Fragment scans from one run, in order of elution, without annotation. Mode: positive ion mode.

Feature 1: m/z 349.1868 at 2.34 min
mz | INTENSITY
---: | ---:
142.0633 | 75
164.9637 | 43
216.1639 | 134
220.8746 | 67
229.9539 | 94
268.0942 | 110
268.9421 | 115
276.9535 | 72
293.1032 | 75
323.8657 | 126
326.8665 | 62
326.9510 | 56
347.1860 | 86
349.1893 | 999

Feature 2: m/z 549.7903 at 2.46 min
mz | INTENSITY
---: | ---:
110.0732 | 107
169.0592 | 73
288.9297 | 79
296.1484 | 82
297.1654 | 102
306.1163 | 75
318.0070 | 75
324.1469 | 150
344.9566 | 79
441.3795 | 111
443.2609 | 84
449.9758 | 84
465.9302 | 102
482.9990 | 79
502.8907 | 82
516.3356 | 84
526.3438 | 73
549.7933 | 999

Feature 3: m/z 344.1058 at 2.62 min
mz | INTENSITY
---: | ---:
117.9355 | 87
261.1101 | 69
280.8719 | 61
300.0152 | 90
303.0234 | 59
309.0582 | 59
310.1216 | 113
344.1085 | 999

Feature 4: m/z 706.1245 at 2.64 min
mz | INTENSITY
---: | ---:
175.0343 | 83
181.1300 | 94
201.1235 | 89
244.0628 | 83
284.1650 | 83
454.8120 | 70
477.7831 | 99
483.2827 | 83
567.9549 | 91
581.7976 | 89
595.1904 | 91
605.2125 | 72
624.0056 | 75
640.7930 | 94
644.0138 | 999
645.0168 | 255
685.8647 | 91
700.3053 | 94

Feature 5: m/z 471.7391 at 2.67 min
mz | INTENSITY
---: | ---:
86.0960 | 999
87.0976 | 97
132.1021 | 654
169.0804 | 81
174.1332 | 83
225.0840 | 93
245.1904 | 151
297.1548 | 104
324.1432 | 334
325.1511 | 130
328.9528 | 90
332.2148 | 100
341.1482 | 345
366.2433 | 118
380.0356 | 118
380.9071 | 97
383.6845 | 83
397.1814 | 151

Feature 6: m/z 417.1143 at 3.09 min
mz | INTENSITY
---: | ---:
93.0327 | 68
156.1002 | 64
168.0100 | 62
174.0260 | 126
228.0356 | 528
229.0324 | 97
246.0477 | 999
264.0554 | 345
274.9704 | 80
293.0486 | 78
300.9999 | 68
306.9629 | 72
329.9788 | 60
368.7135 | 64
378.1030 | 66
391.9637 | 62
393.0821 | 70
417.1120 | 681

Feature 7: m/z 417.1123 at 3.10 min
mz | INTENSITY
---: | ---:
115.8636 | 101
156.0103 | 50
158.0159 | 88
200.0403 | 84
205.9089 | 69
220.9352 | 50
228.0316 | 641
245.9989 | 54
246.0453 | 999
247.0450 | 140
248.7984 | 58
264.0144 | 58
264.0551 | 398
265.0622 | 86
296.0413 | 105
321.7768 | 58
415.1805 | 62
417.1148 | 872

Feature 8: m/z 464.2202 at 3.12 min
mz | INTENSITY
---: | ---:
175.1486 | 56
207.0894 | 50
226.1494 | 80
237.0954 | 50
253.1930 | 49
282.0071 | 57
288.1603 | 180
297.0827 | 74
297.1240 | 679
298.1285 | 226
304.1653 | 60
311.1364 | 52
363.8943 | 56
390.1728 | 113
399.4083 | 49
404.1945 | 80
441.1221 | 52
464.2180 | 999

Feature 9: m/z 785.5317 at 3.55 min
mz | INTENSITY
---: | ---:
84.0783 | 302
86.0964 | 544
120.0812 | 999
129.1037 | 934
132.0802 | 276
159.0944 | 900
170.0602 | 271
201.1266 | 261
215.1400 | 293
217.0823 | 679
231.1085 | 363
240.1344 | 310
268.1322 | 259
654.3391 | 353
724.4064 | 302
762.8945 | 375
763.4150 | 443
772.8724 | 254

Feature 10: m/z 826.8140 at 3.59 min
mz | INTENSITY
---: | ---:
86.0984 | 414
120.0809 | 999
121.0831 | 217
129.1040 | 501
138.0574 | 194
159.0926 | 194
195.1192 | 194
197.1277 | 337
208.1079 | 194
235.1069 | 233
327.1699 | 266
749.4489 | 261
799.8176 | 217
801.3394 | 204
811.4971 | 222
813.8719 | 199
819.6472 | 215
823.1890 | 276

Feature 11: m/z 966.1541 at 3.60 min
mz | INTENSITY
---: | ---:
86.0972 | 554
129.1058 | 369
138.0553 | 452
168.0691 | 436
197.1278 | 366
204.0889 | 713
225.1263 | 293
274.0970 | 248
288.1589 | 999
366.1396 | 474
657.2428 | 493
760.0859 | 251
857.3826 | 350
927.0167 | 382
934.0716 | 309
942.3812 | 270
960.7715 | 337
963.3438 | 286

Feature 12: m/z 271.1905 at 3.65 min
mz | INTENSITY
---: | ---:
81.0638 | 60
136.1228 | 60
149.9346 | 55
154.9322 | 53
181.9919 | 95
195.1419 | 64
222.1380 | 59
223.8699 | 35
228.1864 | 31
240.2322 | 55
271.1913 | 999

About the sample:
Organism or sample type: Homo sapiens
Instrument: maXis
Preparation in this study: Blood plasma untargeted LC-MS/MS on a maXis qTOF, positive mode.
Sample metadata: clinical group: before antibiotics; treatment: probe drugs (omeprazole, dextromethorphan, caffeine, midazolam); time: 300 min after dosing; method: LC-MS/MS positive mode maXis; material: blood plasma
Project: INN - Drug Metabolism Blood
